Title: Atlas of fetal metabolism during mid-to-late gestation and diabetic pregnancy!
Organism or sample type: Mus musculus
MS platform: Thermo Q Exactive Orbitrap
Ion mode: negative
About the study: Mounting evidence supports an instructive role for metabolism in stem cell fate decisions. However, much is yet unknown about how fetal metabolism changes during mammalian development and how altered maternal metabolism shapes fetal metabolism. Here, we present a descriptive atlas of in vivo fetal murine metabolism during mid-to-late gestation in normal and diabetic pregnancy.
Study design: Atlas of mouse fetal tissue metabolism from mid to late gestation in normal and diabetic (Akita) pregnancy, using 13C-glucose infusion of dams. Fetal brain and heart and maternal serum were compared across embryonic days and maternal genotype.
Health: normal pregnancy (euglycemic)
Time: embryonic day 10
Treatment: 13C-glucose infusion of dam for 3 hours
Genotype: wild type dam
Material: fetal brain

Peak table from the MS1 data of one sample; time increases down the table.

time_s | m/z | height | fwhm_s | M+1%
106 | 149.1064 | 1.6e5 | 11 | -
106 | 299.2217 | 1.5e5 | 11 | -
106 | 169.0858 | 1.4e5 | 31 | -
106 | 401.0398 | 1.4e5 | 14 | -
106 | 210.1490 | 1.3e5 | 20 | -
106 | 273.1700 | 1.3e5 | 26 | -
106 | 182.8969 | 1.2e5 | 90 | -
106 | 339.2274 | 1.2e5 | 11 | -
106 | 285.1334 | 1.1e5 | 20 | -
106 | 163.1115 | 9.8e4 | 17 | -
106 | 823.5759 | 9.3e4 | 20 | -
106 | 486.4047 | 9.2e4 | 14 | -
109 | 433.1499 | 2.2e5 | 17 | -
109 | 141.0907 | 2.2e5 | 17 | -
109 | 155.0699 | 2.1e5 | 20 | -
109 | 99.0437 | 2.1e5 | 17 | -
109 | 763.5588 | 1.5e5 | 26 | -
109 | 215.1641 | 1.5e5 | 14 | -
109 | 324.2176 | 1.4e5 | 14 | -
109 | 452.2768 | 1.3e5 | 17 | -
109 | 177.0908 | 1.2e5 | 11 | -
109 | 329.1752 | 1.2e5 | 14 | -
109 | 720.8952 | 1.1e5 | 17 | -
112 | 185.1171 | 1.8e5 | 23 | -
112 | 213.1122 | 1.7e5 | 26 | -
112 | 183.0281 | 1.3e5 | 80 | -
112 | 201.1485 | 1.3e5 | 29 | -
112 | 281.1391 | 1.2e5 | 23 | -
112 | 245.1387 | 1.1e5 | 17 | -
112 | 238.1077 | 9.9e4 | 71 | -
112 | 182.9702 | 8.5e4 | 64 | -
112 | 723.5142 | 7.5e4 | 20 | -
112 | 271.1188 | 6.9e4 | 26 | -
115 | 201.1120 | 2.5e5 | 14 | -
115 | 313.1187 | 2.4e5 | 14 | -
115 | 228.1596 | 2.0e5 | 9 | -
115 | 156.1016 | 1.7e5 | 17 | -
115 | 145.1219 | 1.3e5 | 14 | -
115 | 725.4643 | 1.2e5 | 14 | -
115 | 179.0337 | 1.1e5 | 11 | -
115 | 243.1229 | 1.1e5 | 14 | -
115 | 198.1488 | 9.9e4 | 14 | -
115 | 182.9897 | 9.7e4 | 35 | -
115 | 259.1541 | 9.4e4 | 17 | -
115 | 381.2021 | 7.9e4 | 21 | -
118 | 271.1911 | 2.7e5 | 11 | -
118 | 173.1170 | 2.6e5 | 20 | -
118 | 127.0750 | 2.4e5 | 20 | -
118 | 187.1327 | 2.2e5 | 23 | -
118 | 183.1015 | 1.9e5 | 14 | -
118 | 185.0266 | 1.3e5 | 15 | -
118 | 215.0914 | 1.2e5 | 12 | -
118 | 175.0963 | 1.2e5 | 12 | -
118 | 136.0389 | 1.1e5 | 14 | -
118 | 197.0808 | 8.9e4 | 18 | -
118 | 259.1179 | 8.2e4 | 12 | -
120 | 257.1750 | 2.7e5 | 14 | -
120 | 185.0807 | 2.5e5 | 23 | -
120 | 243.1594 | 2.4e5 | 12 | -
120 | 214.1438 | 2.4e5 | 9 | -
120 | 187.0964 | 2.2e5 | 23 | -
120 | 241.1438 | 2.0e5 | 29 | -
120 | 283.1183 | 2.0e5 | 12 | -
120 | 189.1120 | 1.9e5 | 14 | -
120 | 242.1391 | 1.7e5 | 9 | -
120 | 159.0649 | 1.7e5 | 21 | -
120 | 184.0967 | 1.7e5 | 12 | -
120 | 203.0913 | 1.7e5 | 15 | -
120 | 143.0699 | 1.6e5 | 58 | -
120 | 173.0807 | 1.6e5 | 33 | -
120 | 113.0593 | 1.6e5 | 23 | -
120 | 205.1071 | 1.6e5 | 9 | -
120 | 217.1070 | 1.2e5 | 15 | -
120 | 213.0760 | 1.2e5 | 18 | -
120 | 149.0592 | 1.2e5 | 9 | -
120 | 289.1287 | 1.0e5 | 9 | -
120 | 201.0757 | 9.1e4 | 55 | -
120 | 226.1076 | 8.3e4 | 15 | -
120 | 235.1211 | 7.1e4 | 15 | -
123 | 205.0133 | 6.4e4 | 18 | -
126 | 137.0230 | 2.5e5 | 24 | -
126 | 220.0638 | 1.0e5 | 24 | -
126 | 182.9541 | 8.4e4 | 21 | -
126 | 184.0602 | 7.6e4 | 327 | -
126 | 80.9637 | 6.3e4 | 418 | -
129 | 188.0916 | 2.2e5 | 50 | -
129 | 151.0386 | 1.7e5 | 44 | -
129 | 171.0108 | 1.2e5 | 21 | -
129 | 144.1016 | 5.8e4 | 18 | -
132 | 206.0212 | 1.7e5 | 22 | -
132 | 242.0063 | 1.5e5 | 22 | -
132 | 214.9870 | 1.5e5 | 15 | -
132 | 103.0750 | 7.2e4 | 22 | -
132 | 113.0229 | 6.6e4 | 50 | -
132 | 78.9572 | 5.4e4 | 15 | -
132 | 161.1170 | 4.3e4 | 28 | -
132 | 222.0162 | 4.2e4 | 15 | -
132 | 151.0037 | 3.2e4 | 22 | -
135 | 170.1002 | 4.4e4 | 63 | -
135 | 155.0336 | 3.7e4 | 25 | -
